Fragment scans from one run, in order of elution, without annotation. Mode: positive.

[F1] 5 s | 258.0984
183.0503 4
198.1440 5
212.0483 3
213.1581 6
214.0155 3
216.9554 4
223.1300 10
241.0547 100

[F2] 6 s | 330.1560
123.1312 5
125.0157 5
137.1423 4
155.1193 3
169.1502 4
186.0613 18
195.1655 4
207.2368 8
211.0528 3
225.1881 3
251.1035 5
253.1335 10
255.1877 4
256.1770 11
257.1942 4
258.2315 7
267.2133 11
272.1762 10
272.9340 4
284.2694 12
285.1779 8
289.1962 5
295.1028 22
311.9989 27
313.1518 100

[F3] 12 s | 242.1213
138.0536 4
144.1798 4
168.0681 4
179.1040 8
196.1940 26
198.0212 4
200.1981 7
206.1723 5
207.0036 10
214.2430 13
224.2190 100
225.2526 36
232.7797 7

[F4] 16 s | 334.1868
97.0540 35
99.1022 19
109.0057 20
110.9969 12
113.1119 27
115.1349 19
123.0662 13
125.0058 4
131.0726 11
139.0132 5
149.0596 15
155.1036 11
157.0877 8
167.1119 19
169.1764 23
171.0433 34
173.1390 5
187.0793 5
204.1283 9
257.2136 5
267.0385 5
271.2000 5
274.1515 6
275.0570 4
288.2727 5
299.1927 14
316.0157 29
317.1084 100

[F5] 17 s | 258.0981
204.9099 3
213.0762 4
217.0390 3
223.1066 10
240.0981 17
241.0787 100

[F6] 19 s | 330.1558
123.1553 4
145.1584 4
169.2119 9
186.0570 10
207.1324 7
253.1714 8
254.9763 7
267.1418 9
269.1993 4
270.0841 10
271.0302 4
272.2206 8
284.2281 6
285.1619 5
295.1314 10
312.1576 21
313.1262 100

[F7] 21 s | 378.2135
95.1333 9
97.0526 24
98.9797 26
101.0213 12
111.1123 9
115.0959 25
123.0203 26
141.0369 23
155.1713 9
157.0667 21
159.1498 11
181.1107 13
183.1689 14
248.1383 19
290.2313 9
293.0851 24
315.0590 24
318.1004 21
319.0420 15
320.1650 22
320.9279 11
324.3181 12
337.0430 11
342.2726 10
343.2633 20
360.1871 96
361.1401 100
361.8329 9

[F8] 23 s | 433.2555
97.0450 9
127.0972 6
141.0027 7
210.9882 7
227.1077 9
233.0661 7
271.0677 7
275.1273 19
289.1490 10
291.0532 7
303.1886 12
313.1293 18
319.0996 9
320.9601 37
322.9359 24
327.2141 7
345.2684 17
348.0757 6
354.1471 7
355.3555 10
373.0948 48
375.3869 23
387.2610 9
389.1967 16
397.1157 14
398.1852 10
415.1987 100
416.2041 79

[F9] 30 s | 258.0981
195.1884 4
198.0805 7
200.0510 5
211.0125 4
213.1851 5
223.1616 7
240.1207 17
241.0995 100

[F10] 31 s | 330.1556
123.1288 3
145.1278 6
169.1346 7
186.1226 17
198.2036 4
207.0528 10
211.0271 4
213.0067 3
245.0658 4
253.1072 9
256.1373 4
267.2136 5
270.2019 6
271.0141 6
272.2515 6
285.1877 4
287.0732 5
294.0732 5
295.1474 16
311.1863 5
312.2296 24
313.1783 100

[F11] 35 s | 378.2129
95.0923 15
99.0926 39
111.0652 18
113.0770 15
115.0904 27
123.1281 25
129.0632 15
141.1573 28
157.0382 26
171.1425 11
204.2091 9
248.2329 17
281.0147 9
290.1615 11
293.0099 9
297.1049 21
302.2918 12
304.1129 11
317.1394 11
318.1392 14
319.1177 14
333.2445 20
335.2045 13
342.7061 30
343.3810 14
356.1499 9
360.1151 100
361.2073 94

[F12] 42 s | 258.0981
169.1080 4
209.1501 3
213.2704 11
223.2109 9
240.1776 26
241.1645 100

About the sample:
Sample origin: Homo sapiens
Mass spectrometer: LTQ Velos ETD
Run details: clinical group: reference population (no known metabolic disease); material: cerebrospinal fluid; method: lipidomics LC-MS/MS positive mode
Project: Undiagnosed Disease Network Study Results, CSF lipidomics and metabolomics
